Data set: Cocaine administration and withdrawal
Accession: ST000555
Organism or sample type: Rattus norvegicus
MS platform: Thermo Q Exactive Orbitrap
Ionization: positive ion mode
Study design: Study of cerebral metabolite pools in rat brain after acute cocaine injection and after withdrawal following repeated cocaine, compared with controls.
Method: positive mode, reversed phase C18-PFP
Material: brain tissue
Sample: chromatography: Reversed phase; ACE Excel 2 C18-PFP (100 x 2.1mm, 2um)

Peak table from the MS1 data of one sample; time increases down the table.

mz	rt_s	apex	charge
428.4	309	5.3e4	-
595.4	309	3.7e4	-
576.7	309	3.3e4	-
287.4	309	3.2e4	-
424.1	309	3.1e4	-
547.2	309	3.1e4	-
382.3	309	4.7e4	-
377.2	309	4.4e4	-
598.5	309	3.7e4	-
375.1	309	3.1e4	-
320.1	309	6.9e4	-
466.2	309	5.9e4	1
467.2	309	3.6e4	-
482.4	309	3.6e4	1
471.4	309	3.5e4	-
298.2	309	3.3e4	-
294.1	310	8.4e4	-
296.2	310	6.8e4	-
297.2	310	6.4e4	-
650.4	310	4.8e4	-
574.1	310	4.2e4	-
558.1	310	3.2e4	-
626.0	310	3.2e4	-
331.4	310	8.8e4	-
387.3	310	3.4e4	-
642.3	311	1.3e5	1
343.2	311	7.5e4	-
674.3	311	4.3e4	1
617.4	311	3.6e4	-
505.1	311	3.1e4	-
249.2	311	9.3e4	-
105.0	311	9.1e4	-
534.1	311	6.9e4	1
384.0	311	6.0e4	-
431.4	311	5.5e4	-
611.4	311	5.2e4	-
457.4	311	4.1e4	-
390.1	311	4.0e4	-
532.3	311	3.7e4	-
412.3	311	3.5e4	-
601.8	311	3.3e4	-
440.2	311	3.1e4	-
101.2	312	1.3e5	-
456.4	312	4.8e4	-
555.5	312	3.1e4	-
219.2	312	5.1e4	-
269.2	312	5.0e4	-
256.2	312	5.0e4	-
193.2	312	4.7e4	-
479.4	312	3.3e4	-
365.2	312	3.8e4	-
638.2	312	3.2e4	-
360.0	313	8.7e4	-
568.5	313	3.3e4	-
314.1	313	1.3e5	1
319.3	313	6.1e4	-
622.2	313	3.1e4	-
268.4	314	7.4e4	-
281.2	314	3.9e4	-
301.3	314	1.1e5	-
392.3	314	5.6e4	-
420.1	314	4.5e4	-
476.3	314	4.3e4	-
641.3	314	4.0e4	-
289.1	314	1.5e5	-
461.3	314	6.2e4	-
881.9	314	6.0e4	-
422.2	314	5.8e4	-
463.3	314	5.8e4	-
450.1	314	5.7e4	-
641.9	314	3.5e4	-
737.8	314	3.4e4	-
646.1	315	6.0e4	-
684.4	315	4.6e4	1
445.3	315	3.7e4	-
429.2	315	3.3e4	-
271.3	315	1.1e5	-
219.2	315	6.5e4	-
714.0	315	3.8e4	-
194.8	315	3.4e4	-
255.2	316	6.2e4	-
406.3	316	3.7e4	-
191.2	316	3.5e4	-
596.4	316	3.2e4	-
790.4	316	3.0e4	1
604.6	316	3.0e4	-
256.7	316	7.2e4	-
538.1	316	7.0e4	-
274.2	316	5.9e4	-
621.3	316	3.4e4	-
554.5	316	3.1e4	-
399.3	317	8.9e4	-
470.3	317	3.2e4	-
300.2	317	4.3e4	-
464.2	317	4.2e4	-
619.4	317	3.9e4	-
479.3	317	3.4e4	-
675.6	317	3.3e4	-
465.2	317	3.2e4	-
360.2	317	3.0e4	-
341.2	317	3.9e4	-
346.2	317	3.4e4	-
606.4	317	3.3e4	-
591.0	317	3.1e4	-
340.2	318	7.6e4	-
345.3	318	5.7e4	-
264.1	318	4.6e4	-
607.4	318	3.6e4	-
756.4	318	3.4e4	-
522.8	318	6.7e4	-
295.2	319	6.7e4	-
689.4	319	4.1e4	1
257.0	319	8.2e4	-
273.1	319	6.5e4	-
207.2	319	5.7e4	-
291.1	319	5.0e4	-
881.3	319	3.5e4	-
718.2	319	6.9e4	-
288.2	320	8.6e4	-
313.3	320	4.5e4	-
308.2	320	4.5e4	-
445.4	320	4.4e4	-
599.4	320	3.6e4	-
352.2	320	3.6e4	-
906.4	320	3.4e4	-
594.3	320	3.4e4	-
489.3	320	3.3e4	-
440.3	320	3.2e4	-
309.2	320	6.8e4	-
287.2	320	5.3e4	-
293.2	320	4.8e4	-
528.3	320	3.9e4	-
662.3	320	3.7e4	-
462.2	320	3.4e4	-
372.2	320	3.1e4	-
312.3	321	6.7e4	-
356.2	321	4.9e4	-
269.0	321	4.3e4	-
511.3	321	3.4e4	-
444.3	321	6.5e4	-
550.4	321	6.0e4	-
488.2	321	5.0e4	-
610.3	321	4.9e4	-
443.6	321	4.0e4	-
405.4	321	3.7e4	-
400.2	321	3.5e4	-
542.3	322	1.1e5	1
500.2	322	8.1e4	-
564.3	322	5.8e4	-
637.4	322	4.3e4	1
533.5	322	1.3e5	1
494.2	322	9.6e4	-
236.3	322	8.1e4	-
244.1	322	7.3e4	-
501.3	322	5.7e4	-
237.1	322	4.6e4	-
541.3	322	4.3e4	-
491.5	322	3.8e4	-
549.3	322	3.7e4	-
254.2	322	3.7e4	-
535.2	322	7.2e4	-
289.1	322	7.0e4	-
522.3	322	6.8e4	-
517.5	322	4.6e4	-
497.2	322	4.1e4	-
587.4	322	4.0e4	-
342.2	322	3.6e4	-
96.1	322	3.2e4	-
536.1	323	7.9e4	-
616.2	323	3.2e4	-
790.4	324	6.2e4	-
537.5	324	3.7e4	-
498.3	324	3.7e4	-
540.1	324	3.6e4	-
607.5	324	3.4e4	-
602.4	324	3.1e4	-
368.1	324	1.2e5	1
373.4	324	6.2e4	-
302.2	324	4.6e4	-
648.4	324	4.0e4	-
242.7	324	3.9e4	-
374.3	324	3.9e4	-
613.6	324	3.5e4	-
129.2	324	3.5e4	-
553.3	324	3.3e4	-
617.4	324	3.3e4	-
379.3	324	3.3e4	-
516.3	324	7.2e4	-
812.2	324	4.2e4	-
524.6	324	4.2e4	-
391.2	324	3.9e4	-
318.2	325	9.6e4	-
316.1	325	7.5e4	-
317.4	325	5.6e4	-
474.3	325	4.3e4	-
684.4	325	3.7e4	-
718.6	325	3.5e4	-
163.2	325	3.1e4	-
714.2	325	1.3e5	1
640.3	325	7.0e4	1
